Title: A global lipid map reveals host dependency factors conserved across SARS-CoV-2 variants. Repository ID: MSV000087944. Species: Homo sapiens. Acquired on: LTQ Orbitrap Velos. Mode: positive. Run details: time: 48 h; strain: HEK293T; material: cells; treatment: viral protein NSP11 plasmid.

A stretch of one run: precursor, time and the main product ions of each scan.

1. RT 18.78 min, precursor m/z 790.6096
184.0740 97
524.5262 12
605.7146 24
649.6009 34
732.5751 100
780.7345 2

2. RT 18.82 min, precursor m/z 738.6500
184.0573 100
185.0376 14
721.6522 18

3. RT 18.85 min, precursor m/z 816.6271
184.1227 5
476.3838 4
605.6595 2
630.6379 4
631.6115 14
675.5739 11
756.5361 3
758.0114 14
758.6498 100
797.8475 3
798.9574 2

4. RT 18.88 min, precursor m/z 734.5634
184.0505 100
185.0479 27
186.0462 12
482.5035 4

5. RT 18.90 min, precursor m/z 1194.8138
675.3078 53
729.1982 54
731.3647 49
784.2613 29
785.1967 63
841.0842 100
843.6669 26
896.6671 40
897.4127 37
1009.0953 29
1064.7753 34
1065.6497 33
1120.4697 28
1121.3807 50

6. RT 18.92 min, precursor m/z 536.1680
91.0578 3
149.0457 37
167.0564 20
221.0856 7
223.0649 9
225.0441 3
239.0963 7
281.0526 35
299.0634 100
341.0193 5
344.9782 19
359.0304 16
415.0389 43
503.1106 3

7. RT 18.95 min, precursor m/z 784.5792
183.9989 100
185.0120 25
186.0123 7
724.4880 11
725.5173 3

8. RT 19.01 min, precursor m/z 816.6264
184.1093 2
433.4069 2
476.4496 4
478.3159 2
631.5899 81
675.6268 15
756.5770 7
757.6385 35
758.5586 100
770.7367 3
773.6915 3
781.1407 3
797.6766 2
798.8196 2

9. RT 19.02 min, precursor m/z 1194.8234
563.2969 21
619.3630 26
675.4129 44
728.4029 27
729.3397 52
731.4750 63
784.6126 50
785.3607 50
787.4977 13
841.0591 100
896.2528 15
897.3019 36
899.6204 12
953.3646 11

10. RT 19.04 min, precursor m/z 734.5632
184.0242 100
185.0350 28
186.0309 15

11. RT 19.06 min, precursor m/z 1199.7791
731.2969 4
734.4860 5
787.5216 5
788.3192 5
789.2601 4
843.5721 6
844.5599 7
899.7401 12
900.7363 10
921.6682 100
922.6550 56

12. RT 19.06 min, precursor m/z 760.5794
184.0413 100
185.0407 26
186.0357 10
376.3665 3
701.6131 15

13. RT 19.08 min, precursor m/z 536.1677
91.0579 4
149.0459 39
167.0565 22
221.0858 7
223.0651 9
225.0447 4
239.0965 8
281.0529 35
299.0637 100
341.0200 4
344.9786 22
355.0728 3
359.0305 15
415.0393 39

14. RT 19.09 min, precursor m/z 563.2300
148.9832 21
159.0400 21
161.0109 9
171.0155 16
189.0315 10
201.0602 26
213.0384 18
231.0695 38
249.0607 42
367.0663 9
379.1064 18
397.1423 33
415.1937 17
457.1583 100

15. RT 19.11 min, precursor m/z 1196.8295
219.1757 52
220.1791 29
563.2305 61
564.2341 100
565.2394 39
619.2957 33
620.2967 62
621.2981 28
676.3592 59
677.3630 40
732.4233 68
733.4257 51
845.5546 28
901.6143 31

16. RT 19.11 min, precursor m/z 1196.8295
676.4240 52
729.2892 53
730.3424 80
731.4143 72
732.4658 72
733.4949 48
785.1056 78
786.2682 100
787.2259 77
841.6897 85
842.5540 70
843.4464 53
898.4211 40
899.4082 43

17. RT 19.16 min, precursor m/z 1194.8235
563.2377 25
619.2985 30
675.3589 54
728.0626 18
729.1768 81
731.4129 72
784.6885 60
785.3461 60
787.4766 16
839.5150 16
841.1569 100
896.4908 21
897.3080 38
899.5825 19

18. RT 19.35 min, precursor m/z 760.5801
167.9807 2
184.0745 100
185.0780 22
186.0788 10
413.2083 2
478.2333 2

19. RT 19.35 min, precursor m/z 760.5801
184.0315 100
185.0136 27
185.9930 7
413.1552 4
441.2914 3
478.2119 13
506.2827 9
701.5584 9
717.4258 7

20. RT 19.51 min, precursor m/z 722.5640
146.9828 3
184.0745 100
185.0781 27
186.0790 12
722.5623 8

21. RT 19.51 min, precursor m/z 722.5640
184.0157 100
185.0180 30
186.0365 10
597.5272 2
598.5130 18
705.4785 10

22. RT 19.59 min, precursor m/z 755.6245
184.0745 100
185.0780 25
186.0788 10
755.6275 4

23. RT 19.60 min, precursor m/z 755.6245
184.0721 100
185.0211 28
186.0512 11
696.5916 12

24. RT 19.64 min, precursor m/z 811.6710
184.1210 14
185.1564 3
186.1207 4
207.9841 6
528.3411 5
605.5909 3
627.6670 4
671.6046 3
714.6537 9
725.6541 4
753.5812 100
754.1933 5
775.5884 3
794.6559 6

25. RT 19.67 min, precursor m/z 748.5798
184.0293 100
185.0432 27
186.0708 10
624.6380 3

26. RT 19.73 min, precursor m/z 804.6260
184.0986 8
605.6077 36
619.5176 46
621.5480 4
631.4289 3
663.5848 54
744.8735 4
745.8184 20
746.5783 100
761.4615 4
768.4292 3
786.9005 5

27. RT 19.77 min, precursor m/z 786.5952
184.0744 100
185.0780 21
186.0789 6

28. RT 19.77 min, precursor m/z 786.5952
184.0168 100
184.9969 23
186.0320 7
504.2487 7
506.2103 4
726.4890 5
727.4479 7
743.4870 4

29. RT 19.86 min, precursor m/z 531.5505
105.0012 5
259.3135 11
271.2914 2
271.3141 100
289.3253 21

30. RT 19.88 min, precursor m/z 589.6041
149.1082 14
247.1524 14
249.2918 16
251.2776 29
265.3144 8
271.1743 9
279.2556 9
309.2377 13
443.5341 10
475.3939 8
513.5106 91
531.5153 100
532.2606 16
571.7635 21
